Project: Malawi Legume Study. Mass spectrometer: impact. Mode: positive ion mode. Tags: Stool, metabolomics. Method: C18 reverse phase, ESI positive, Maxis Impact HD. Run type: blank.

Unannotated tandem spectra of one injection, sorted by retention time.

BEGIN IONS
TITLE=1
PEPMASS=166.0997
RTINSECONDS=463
166.0994 100
124.0843 33
125.0729 23
125.0862 15
144.9882 9
122.0730 8
118.9745 8
126.0805 7
83.0518 7
148.0834 7
80.9376 5
84.0458 5
148.0407 5
END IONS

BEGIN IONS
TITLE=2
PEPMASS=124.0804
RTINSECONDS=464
116.9729 100
80.0516 52
115.9675 38
END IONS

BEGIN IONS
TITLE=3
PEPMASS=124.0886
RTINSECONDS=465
124.0867 100
84.0657 2
END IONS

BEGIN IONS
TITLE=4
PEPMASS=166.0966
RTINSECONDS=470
166.0938 100
124.0880 76
125.0873 24
151.0078 11
120.0816 10
135.0939 7
147.9312 6
END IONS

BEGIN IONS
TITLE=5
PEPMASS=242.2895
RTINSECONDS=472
184.8896 100
85.1026 88
125.0286 64
90.9768 56
150.0641 36
END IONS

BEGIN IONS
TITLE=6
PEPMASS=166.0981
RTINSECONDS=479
166.0993 100
124.0856 69
125.0759 11
110.0617 10
109.0740 9
148.0885 8
80.9533 6
143.9692 5
END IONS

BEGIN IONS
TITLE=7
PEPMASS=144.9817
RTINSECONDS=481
121.9673 100
144.9832 51
104.0430 29
131.9615 19
121.9410 9
128.0460 7
85.0421 6
117.9817 6
122.9699 6
123.8672 5
END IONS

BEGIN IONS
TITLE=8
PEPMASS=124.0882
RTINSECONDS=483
124.0870 100
83.0612 6
84.0446 2
108.0549 2
END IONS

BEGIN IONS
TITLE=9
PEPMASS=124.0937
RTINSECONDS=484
116.9732 100
116.8986 57
84.0534 55
END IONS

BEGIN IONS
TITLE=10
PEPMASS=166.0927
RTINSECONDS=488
124.0882 100
125.0862 8
143.8984 7
124.9661 7
151.0167 4
135.0582 3
139.0871 3
END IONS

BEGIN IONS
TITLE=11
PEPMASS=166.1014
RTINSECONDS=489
166.0977 100
124.0865 51
87.0437 7
136.1215 5
107.0618 5
125.0757 5
120.0837 5
149.0701 4
84.0572 4
END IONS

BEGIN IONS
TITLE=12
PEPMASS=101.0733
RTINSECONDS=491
101.0712 100
100.1088 14
100.0774 11
END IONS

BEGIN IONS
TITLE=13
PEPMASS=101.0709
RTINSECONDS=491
101.0708 100
98.0069 21
END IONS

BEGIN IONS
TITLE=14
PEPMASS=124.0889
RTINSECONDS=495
124.0872 100
83.0594 2
107.0637 1
END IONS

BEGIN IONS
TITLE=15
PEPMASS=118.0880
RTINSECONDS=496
118.0872 100
76.9326 13
93.9591 4
114.9791 3
END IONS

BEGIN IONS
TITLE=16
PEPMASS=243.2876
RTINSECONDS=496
243.2889 100
184.8864 36
233.9072 24
226.1788 20
155.0696 12
162.0939 12
END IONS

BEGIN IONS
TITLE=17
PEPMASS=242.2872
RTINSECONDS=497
242.2862 100
184.8899 10
85.1010 10
112.1187 10
202.8983 7
174.1080 7
199.1389 7
233.9022 6
142.1576 5
END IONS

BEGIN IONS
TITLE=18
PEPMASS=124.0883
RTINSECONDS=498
124.0874 100
83.0616 2
74.9320 1
84.0589 1
END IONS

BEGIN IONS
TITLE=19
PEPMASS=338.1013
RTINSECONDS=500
338.1056 100
167.1551 40
184.8843 32
282.2813 31
85.0986 29
254.2372 28
304.3070 26
211.1509 21
292.8975 21
303.3032 21
184.0700 20
194.1963 20
END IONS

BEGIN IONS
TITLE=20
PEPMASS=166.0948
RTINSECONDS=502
124.0876 100
123.0933 24
125.0828 15
148.0830 12
150.1055 9
148.0600 8
107.0511 8
END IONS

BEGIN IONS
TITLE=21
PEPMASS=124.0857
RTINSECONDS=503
124.0864 100
88.0974 2
115.9726 1
84.0448 1
83.0608 1
END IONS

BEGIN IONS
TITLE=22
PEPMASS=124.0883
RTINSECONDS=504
124.0872 100
107.0596 1
116.9728 1
82.0652 1
84.0485 1
115.9613 1
END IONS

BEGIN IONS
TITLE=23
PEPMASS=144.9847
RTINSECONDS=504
121.9672 100
144.9843 32
131.9640 18
123.9696 6
87.0216 4
104.0441 3
END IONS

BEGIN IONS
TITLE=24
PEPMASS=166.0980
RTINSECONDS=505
166.0977 100
124.0870 52
125.0934 14
149.0887 6
150.0135 6
151.0080 4
148.0833 4
107.0590 4
END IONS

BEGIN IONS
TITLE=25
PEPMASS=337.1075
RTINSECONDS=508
337.1091 100
184.8871 11
169.0305 9
218.7451 9
335.2089 8
318.8774 7
98.1060 6
273.0439 6
296.2967 6
97.0646 6
156.1392 5
186.8891 5
170.0230 5
273.1483 5
191.0084 4
200.9540 4
193.1915 4
END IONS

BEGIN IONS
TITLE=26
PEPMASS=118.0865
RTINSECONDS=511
118.0868 100
118.1252 15
117.9575 13
116.9759 11
END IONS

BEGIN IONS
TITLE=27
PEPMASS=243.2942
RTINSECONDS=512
107.9711 100
122.0764 63
123.0770 47
178.9493 47
112.0509 45
136.1049 45
186.8910 45
198.9578 43
85.1027 41
184.8871 41
192.8659 39
END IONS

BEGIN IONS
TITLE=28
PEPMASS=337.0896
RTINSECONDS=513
169.0449 100
207.2173 81
308.9117 75
335.2157 68
238.0992 56
101.0580 44
237.1871 44
123.0431 42
242.8494 42
256.1365 40
184.1691 35
333.3987 28
END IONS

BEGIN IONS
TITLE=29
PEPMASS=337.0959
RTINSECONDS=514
169.0317 100
280.8997 82
335.2148 79
107.9667 76
190.9016 71
151.1128 68
269.9680 65
321.3091 65
80.9436 62
175.0956 56
235.1358 56
277.2650 56
133.9704 53
234.0208 53
319.0403 47
END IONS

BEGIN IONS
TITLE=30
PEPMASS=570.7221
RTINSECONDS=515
570.7219 100
282.2709 17
568.5784 16
117.0867 13
517.3311 13
380.2460 11
521.4700 10
315.0988 10
300.2810 9
82.0360 9
160.0313 9
453.6909 9
446.6998 8
369.7823 8
527.0045 8
298.9791 8
567.5583 8
83.0839 7
END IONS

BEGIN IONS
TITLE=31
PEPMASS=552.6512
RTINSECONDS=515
550.6307 100
298.3464 12
550.0300 6
216.9208 5
384.7462 4
400.2761 4
182.8921 4
551.0423 3
284.8201 3
546.4529 3
247.8283 3
261.1651 3
490.3008 3
157.1104 2
173.1287 2
233.0997 2
299.3590 2
338.9541 2
END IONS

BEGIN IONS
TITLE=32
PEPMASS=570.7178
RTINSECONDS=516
570.7229 100
117.0927 7
568.5642 7
184.8910 6
284.8150 6
216.1487 5
546.6346 5
410.8216 4
425.7639 4
264.2759 4
342.2148 4
380.2472 4
394.8743 4
233.1806 4
568.6125 4
186.1253 4
81.0307 4
169.0356 4
END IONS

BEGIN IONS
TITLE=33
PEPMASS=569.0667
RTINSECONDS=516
233.1751 100
282.2856 84
567.5440 73
310.3055 66
311.3227 59
264.2701 51
486.9796 51
400.7346 47
284.8126 45
380.2593 43
113.0947 41
566.5351 41
353.7878 36
396.9992 36
190.8997 35
263.2584 35
336.9286 35
382.1839 35
END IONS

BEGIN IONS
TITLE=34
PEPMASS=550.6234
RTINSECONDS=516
550.6279 100
177.1247 5
547.4962 4
242.8478 3
300.9651 3
243.8439 3
190.9016 2
186.0067 2
210.8707 2
298.3512 2
536.9166 2
305.9052 2
117.0923 2
80.9467 2
164.9216 2
348.7977 2
121.0638 2
402.7557 2
END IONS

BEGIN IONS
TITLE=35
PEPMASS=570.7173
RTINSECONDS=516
570.7191 100
568.5628 15
186.1274 12
300.2924 8
184.8909 7
133.0009 6
175.1337 6
329.1935 5
155.0749 5
505.3321 5
568.0263 5
260.8250 4
480.7839 4
371.2573 4
248.1728 4
107.9656 4
151.1505 4
204.1008 4
END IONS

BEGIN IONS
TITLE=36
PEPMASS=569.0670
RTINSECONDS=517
117.0886 100
284.8237 83
80.9488 73
352.8041 57
81.0318 53
282.2760 51
300.2912 48
549.6469 46
123.0470 45
273.1619 42
291.2132 40
467.3237 40
184.8900 38
252.8782 38
553.3130 38
566.6378 38
198.0897 37
270.9538 37
END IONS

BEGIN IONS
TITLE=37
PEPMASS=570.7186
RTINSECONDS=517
570.7170 100
117.0894 6
568.5704 5
186.1194 5
233.1681 4
302.2079 3
429.2761 3
184.8875 3
342.7654 3
312.3261 3
313.1942 3
352.8235 3
385.1219 3
285.8144 3
303.2097 3
342.2203 2
491.0747 2
184.8559 2
END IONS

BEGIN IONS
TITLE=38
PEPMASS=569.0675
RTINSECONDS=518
117.0925 100
542.0134 64
77.0593 56
372.2178 56
302.8211 49
216.1530 44
90.9799 43
344.9118 43
87.0418 41
268.2548 41
265.2413 40
543.1046 40
562.3719 40
234.0287 39
233.1755 37
185.8921 36
404.7501 36
286.8076 35
END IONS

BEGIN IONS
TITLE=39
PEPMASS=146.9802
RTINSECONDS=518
123.9639 100
146.9821 20
104.0537 4
100.9508 4
121.9656 3
END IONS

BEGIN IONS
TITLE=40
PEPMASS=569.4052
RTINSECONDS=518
184.8854 100
215.1420 80
186.1250 78
247.8275 66
117.0952 62
175.1332 62
233.1734 60
244.1518 55
380.2510 52
524.3709 49
80.9526 48
283.2838 47
566.5710 47
561.6292 46
99.0791 44
267.1723 44
331.2293 42
325.8852 40
END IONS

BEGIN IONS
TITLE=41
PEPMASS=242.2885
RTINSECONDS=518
184.8898 100
200.1062 34
END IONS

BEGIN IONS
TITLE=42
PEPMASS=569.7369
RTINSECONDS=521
567.6288 100
291.2164 82
300.2873 82
545.3676 82
567.3681 75
352.7998 67
195.0771 65
186.1258 63
312.3208 58
214.1321 53
350.2230 53
565.8668 52
175.1294 50
346.7776 48
566.6167 48
399.1225 47
403.9757 47
115.0753 45
END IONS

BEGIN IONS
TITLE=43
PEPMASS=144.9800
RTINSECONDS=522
121.9653 100
144.9825 38
131.9635 10
123.9650 7
122.9605 4
118.9677 4
87.0199 3
END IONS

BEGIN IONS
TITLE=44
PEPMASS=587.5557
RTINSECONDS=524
587.5490 100
248.8605 16
585.5070 10
130.1027 8
215.1499 7
544.6740 7
284.8175 6
184.8873 6
282.8302 6
233.0085 5
238.0221 5
422.9365 5
82.9413 5
250.8550 5
488.6680 5
543.3634 5
549.5320 5
80.9518 4
END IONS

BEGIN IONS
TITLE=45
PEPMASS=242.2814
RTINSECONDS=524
242.2847 100
233.9002 17
85.1033 10
184.8884 9
223.9743 7
228.8951 7
93.0708 5
END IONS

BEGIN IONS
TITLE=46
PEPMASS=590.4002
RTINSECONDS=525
587.5502 100
590.3960 88
588.5579 58
264.2690 23
184.8886 12
236.2364 12
576.5655 11
252.2648 9
588.3896 8
587.4858 7
409.2703 6
80.9495 6
571.3884 6
254.2455 5
310.3158 4
382.7487 4
284.8145 4
558.5588 4
END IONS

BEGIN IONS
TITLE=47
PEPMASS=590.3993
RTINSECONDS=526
587.5504 100
590.4011 94
588.5523 50
175.1318 12
576.5704 12
264.2667 11
186.1239 7
236.2300 5
525.3577 5
81.0310 5
190.9032 5
575.8853 4
447.2828 4
588.8847 4
117.0898 4
90.9764 4
409.2788 3
158.1104 3
END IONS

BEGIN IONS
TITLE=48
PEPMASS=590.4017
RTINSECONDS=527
590.4046 100
587.5491 99
588.5505 49
576.5725 17
264.2656 14
117.0915 8
186.1239 7
215.1461 6
175.1356 5
244.1732 4
588.4879 4
282.2790 4
325.2361 4
587.4688 4
236.2358 3
284.8094 3
558.5610 3
428.7712 2
END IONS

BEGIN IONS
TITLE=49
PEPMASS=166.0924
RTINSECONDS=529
124.0865 100
125.0929 16
125.0701 8
84.0455 8
149.0811 7
80.9450 5
150.0634 5
107.0578 4
END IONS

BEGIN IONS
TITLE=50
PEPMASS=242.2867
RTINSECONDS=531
242.2829 100
161.0645 9
112.0801 5
184.8844 5
163.0713 4
151.9835 4
215.8964 4
END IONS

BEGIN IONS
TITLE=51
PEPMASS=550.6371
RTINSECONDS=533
550.6313 100
298.3469 10
184.8911 4
548.4943 3
513.6732 2
299.3581 2
547.3964 2
251.2074 2
172.9818 2
125.0641 2
212.1434 2
225.9184 1
253.1427 1
201.1252 1
264.2674 1
380.1906 1
368.9203 1
283.2726 1
END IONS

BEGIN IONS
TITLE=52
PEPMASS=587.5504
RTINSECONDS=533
587.5496 100
117.0918 1
END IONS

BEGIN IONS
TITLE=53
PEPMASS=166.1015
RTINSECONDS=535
124.0870 100
125.0681 5
111.0103 5
149.0960 4
83.0590 3
152.9556 3
81.0423 3
130.9597 3
120.0822 2
148.0833 2
151.0159 2
END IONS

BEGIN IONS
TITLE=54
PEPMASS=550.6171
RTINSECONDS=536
298.3466 100
299.3438 50
229.1479 36
548.2384 36
299.3078 31
432.3735 28
287.9950 25
492.3428 25
505.7796 22
461.7353 22
456.4546 21
547.9380 21
200.9488 18
276.9422 18
546.9033 18
216.9285 18
401.0014 18
232.0598 17
END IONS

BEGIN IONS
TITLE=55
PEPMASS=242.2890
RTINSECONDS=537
242.2856 100
184.8864 13
150.0334 7
85.0952 7
219.9855 5
182.0523 4
203.1393 4
END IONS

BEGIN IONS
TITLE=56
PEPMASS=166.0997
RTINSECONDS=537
166.0994 100
124.0877 81
148.0867 21
123.0581 7
81.0435 4
85.0411 4
149.0842 4
110.0714 4
84.0779 4
107.0619 3
125.0884 3
END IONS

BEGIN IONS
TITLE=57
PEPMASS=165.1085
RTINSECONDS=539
124.0879 100
148.0887 83
137.1138 23
82.9566 23
119.9743 21
120.0107 18
148.0559 16
125.0733 10
END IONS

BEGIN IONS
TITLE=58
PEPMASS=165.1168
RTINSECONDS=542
124.0867 100
148.0876 17
125.0674 17
126.0698 16
74.9645 15
149.0800 13
115.9691 11
125.0846 9
83.0572 8
85.0394 6
END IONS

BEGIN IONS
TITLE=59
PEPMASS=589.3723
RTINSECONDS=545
587.5499 100
184.8862 9
589.3727 8
216.9246 6
586.5000 6
202.9987 5
252.8775 5
284.8155 4
310.3170 4
87.0446 4
400.2655 3
231.0563 3
311.3217 3
587.7457 3
255.9413 3
567.3540 3
164.9253 3
320.8542 3
END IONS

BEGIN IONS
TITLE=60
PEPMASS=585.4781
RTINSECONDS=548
582.8690 100
248.8601 66
583.9039 48
107.9710 35
80.9475 27
284.8249 26
317.8679 25
243.9380 24
582.3671 24
185.0232 23
244.1521 23
296.0482 23
190.9011 22
216.1007 22
518.6689 22
531.3388 22
456.0844 21
582.5451 21
END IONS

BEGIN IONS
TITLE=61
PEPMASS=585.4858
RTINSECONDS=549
585.4812 100
582.3677 35
583.3841 28
80.9479 13
504.6776 12
226.9559 12
272.9174 10
223.9981 10
298.9489 10
569.4354 9
282.0968 9
284.8121 9
545.3261 9
243.8498 8
274.9352 8
313.2718 8
257.9586 8
457.7993 8
END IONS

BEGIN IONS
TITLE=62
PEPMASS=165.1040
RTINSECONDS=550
124.0880 100
125.0757 26
148.0875 10
125.0317 10
150.0563 10
138.0715 9
84.0462 8
85.0372 7
162.0053 6
83.0606 6
END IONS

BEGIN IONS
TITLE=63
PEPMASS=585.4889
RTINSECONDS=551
585.4822 100
583.4001 28
80.9494 18
208.9129 18
582.8668 14
82.9469 10
90.9846 9
226.9471 9
418.9820 8
213.9791 8
250.8628 8
298.2927 7
344.7747 7
354.9765 7
394.9757 7
583.8926 7
250.8223 7
289.8865 7
END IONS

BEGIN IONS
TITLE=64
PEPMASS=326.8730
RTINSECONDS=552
90.9767 100
158.9634 39
108.9878 8
284.8050 8
163.9111 7
158.9349 7
231.8607 6
247.1770 6
291.1780 6
189.0167 5
233.9027 5
309.2738 5
325.2238 5
122.9641 4
END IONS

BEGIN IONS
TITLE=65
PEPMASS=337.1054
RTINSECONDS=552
337.1039 100
169.0345 22
324.2936 7
335.1888 6
201.0737 6
237.9038 5
113.0904 5
290.0233 4
89.9711 4
97.0974 4
335.1446 4
284.1678 4
188.9010 3
289.9471 3
321.3084 3
213.1094 3
END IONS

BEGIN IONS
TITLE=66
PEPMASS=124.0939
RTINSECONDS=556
83.0621 100
82.0625 26
84.0434 22
116.9697 17
END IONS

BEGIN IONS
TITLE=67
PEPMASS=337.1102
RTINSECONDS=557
169.0386 100
157.0687 41
184.8850 41
321.3120 35
335.2221 34
190.9456 32
283.2621 31
296.1520 31
319.1970 30
172.0894 22
213.1122 22
302.8029 22
END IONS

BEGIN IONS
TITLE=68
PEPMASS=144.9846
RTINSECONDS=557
121.9661 100
144.9811 27
131.9615 15
123.9625 3
85.0411 2
END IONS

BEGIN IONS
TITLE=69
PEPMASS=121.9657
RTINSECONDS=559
121.9682 100
122.0942 35
122.0692 14
121.9337 10
END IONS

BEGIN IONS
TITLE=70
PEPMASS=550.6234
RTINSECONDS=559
550.6296 100
298.3481 14
216.9221 4
226.9556 3
283.1311 3
251.0899 2
548.6093 2
299.3443 2
190.9029 2
517.2711 2
213.1049 2
161.0286 2
383.9860 2
524.2406 2
544.8769 2
99.1124 1
363.2628 1
217.0850 1
END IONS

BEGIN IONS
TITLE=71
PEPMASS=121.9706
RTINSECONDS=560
121.9677 100
81.0452 20
80.9427 20
END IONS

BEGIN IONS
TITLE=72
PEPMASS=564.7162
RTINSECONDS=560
561.4814 100
562.4865 93
283.2648 33
226.9558 28
564.7122 27
158.9648 27
561.3143 22
562.3267 20
90.9753 19
282.2793 16
310.3174 14
265.2519 13
227.9517 12
277.0361 11
501.0992 10
264.2724 9
430.9159 8
285.2970 8
END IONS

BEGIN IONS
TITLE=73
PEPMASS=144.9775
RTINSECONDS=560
121.9657 100
131.9609 12
123.9660 3
END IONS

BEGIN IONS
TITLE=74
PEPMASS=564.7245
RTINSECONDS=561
561.4878 100
158.9650 66
562.4928 62
226.9519 33
310.3111 32
283.2620 31
299.3091 25
561.3681 24
90.9777 23
282.2832 17
163.1487 16
241.8269 13
264.2673 11
563.0758 10
149.1317 10
326.8853 10
81.0730 10
311.3541 10
END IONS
